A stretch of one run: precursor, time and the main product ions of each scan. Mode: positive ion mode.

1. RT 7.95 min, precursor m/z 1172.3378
strong (>30%): 184.072
medium (5-30%): 804.549 780.552 805.553 782.569 781.555 745.476 146.981 758.568 721.471 722.486 783.569 806.564 621.484 784.577 759.569
weak (<5%): 746.478 185.075 622.477 502.323 807.585 747.482 597.502 598.486 198.086 808.579 599.497

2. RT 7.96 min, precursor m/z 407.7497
strong (>30%): 184.073 163.015 337.202 334.167 189.004
medium (5-30%): 335.165 125.001 174.989 181.024 157.014 333.150 355.214 98.986 264.266 185.009 353.176 169.014 159.009 132.996 255.071 319.198 183.029 148.990 131.001 352.169 191.002 136.993 346.191 95.086 153.002 140.984 175.029 225.045 256.019 86.100 168.993

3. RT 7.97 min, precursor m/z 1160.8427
strong (>30%): 184.073 780.550
medium (5-30%): 758.570 781.554 804.552 782.560 185.079 146.979 721.476 759.570 805.552 783.557
weak (<5%): 806.577 745.471 784.572 198.087 747.477 597.490 722.496 184.110 186.076 600.502 502.326 466.236 409.039 746.472 598.490 621.492 503.330 575.500

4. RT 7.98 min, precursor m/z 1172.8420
strong (>30%): 184.072 780.548
medium (5-30%): 782.566 804.551 781.555 806.566 758.568 745.472 722.490 146.982 185.077 721.474 805.549 502.324 783.577 597.482 759.570 623.502 807.568 621.477
weak (<5%): 746.486 784.575 810.594 808.582 598.494 198.092 503.331 785.570 834.596 599.503 478.325 1169.841 601.510 622.503 627.536 184.110

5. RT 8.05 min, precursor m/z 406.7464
strong (>30%): 163.015 184.073 125.000 335.165 185.009 333.151
medium (5-30%): 337.201 140.985 352.185 225.038 189.007 157.013 331.132 172.991 334.168 336.165 264.268 169.014 241.051 174.989 205.018 201.011 142.999 186.983 319.189 181.025 86.099 98.984 200.988 166.063 183.027 327.158 175.028 258.002 164.998 196.928

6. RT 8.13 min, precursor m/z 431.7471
strong (>30%): 184.072 163.013 419.254 124.999
medium (5-30%): 181.022 191.002 189.006 116.984 383.167 155.000 167.000 382.171 130.999 204.977 170.994 243.065 172.989 185.008 191.032 169.015 229.036 203.020 241.050 215.031 213.018 151.003 91.056 174.988 209.004 102.093 98.986 140.980 239.045 164.994 210.020 192.999

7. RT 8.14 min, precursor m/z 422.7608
strong (>30%): 367.192 163.016 184.077 125.000
medium (5-30%): 174.989 181.050 368.200 203.020 419.265 199.031 385.201 363.228 172.993 142.981 163.053 170.994 185.007 176.985 336.198 258.016 335.167 166.060 169.014 216.982 186.997 319.201 181.029 229.036 333.153 109.065 267.084 188.987 189.002 211.961 157.022 212.038

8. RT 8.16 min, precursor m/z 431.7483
strong (>30%): 184.071 163.015 124.999 419.255 209.009
medium (5-30%): 174.987 181.023 189.006 140.985 191.002 166.997 192.993 186.989 164.016 383.169 211.028 170.993 155.990 382.172 158.996 183.025 240.097 157.013 143.004 153.989 208.013 215.015 420.254 243.034 169.020 429.283 104.106 198.996 258.001 136.999 116.983

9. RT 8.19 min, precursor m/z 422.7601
strong (>30%): 367.194 163.014 184.074 125.001 368.194
medium (5-30%): 174.989 131.000 181.024 183.030 86.097 264.267 240.097 371.193 199.037 385.208 335.167 265.108 136.999 167.014 283.257 345.214 319.181 369.242 209.007 151.016 184.105 313.205 187.001 228.058 331.215 185.009 369.210 355.189 170.992 129.985 205.044

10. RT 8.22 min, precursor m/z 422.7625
strong (>30%): 367.192 163.014
medium (5-30%): 184.071 368.194 181.026 124.999 189.005 199.025 385.204 331.215 335.166 216.979 102.091 240.095 193.041 174.988 183.041 419.248 149.017 260.004 98.983 157.015 249.077 223.028 363.219 169.017 160.982 269.077 185.070 116.987 131.004
weak (<5%): 184.989 164.011 329.144 137.133 371.188

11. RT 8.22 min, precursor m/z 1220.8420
strong (>30%): 184.073 828.550
medium (5-30%): 806.568 829.556 769.475 645.482 807.571 770.481 646.491 830.560
weak (<5%): 478.331 808.574 185.074 502.327 146.979 550.320 623.507 624.506 1218.333 834.589 198.088 1217.839

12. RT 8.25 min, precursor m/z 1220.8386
strong (>30%): 184.072 828.548 806.567
medium (5-30%): 769.476 829.555 807.569 645.479 646.485 830.552 623.503 770.477 808.570
weak (<5%): 771.499 478.325 185.075 363.981 198.086 502.325 1218.326 1218.818 550.326 146.983 831.564 624.496 1217.833 164.993 504.338 816.556 809.588

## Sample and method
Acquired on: impact
Run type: blank
Method: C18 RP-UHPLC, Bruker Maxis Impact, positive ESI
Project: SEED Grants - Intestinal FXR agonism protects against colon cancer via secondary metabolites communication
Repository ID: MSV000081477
